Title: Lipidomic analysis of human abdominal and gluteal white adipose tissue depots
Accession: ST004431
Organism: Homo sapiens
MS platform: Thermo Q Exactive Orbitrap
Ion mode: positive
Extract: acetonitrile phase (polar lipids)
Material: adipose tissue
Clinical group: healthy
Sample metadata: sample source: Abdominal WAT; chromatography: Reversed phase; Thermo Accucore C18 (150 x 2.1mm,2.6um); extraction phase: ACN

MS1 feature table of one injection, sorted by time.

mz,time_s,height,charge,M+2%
652.2465,2044,3.3e4,-,-
637.7369,2044,2.8e4,-,-
774.5495,2047,2.9e4,-,-
284.1696,2047,2.2e4,-,-
678.7977,2049,2.8e4,-,-
466.3647,2049,2.7e4,-,-
284.1946,2049,2.5e4,-,-
362.2543,2049,2.4e4,-,-
530.3716,2049,2.1e4,-,-
255.1232,2049,1.9e4,-,-
283.1549,2052,2.5e4,-,-
286.2018,2052,2.3e4,-,-
565.8298,2055,3.0e4,-,-
337.2363,2055,2.0e4,-,-
360.3114,2057,2.2e4,-,-
384.2965,2057,2.2e4,-,-
304.1759,2057,2.2e4,-,-
317.8862,2057,1.9e4,-,-
475.3109,2060,2.2e4,-,-
336.1292,2063,2.2e4,-,-
393.2685,2065,2.1e4,-,-
404.2650,2068,2.5e4,-,-
314.1964,2068,2.0e4,-,-
433.8974,2071,2.6e4,-,-
285.1334,2073,2.2e4,-,-
503.4147,2079,2.4e4,-,-
624.4451,2087,2.1e4,-,-
313.1640,2087,2.0e4,-,-
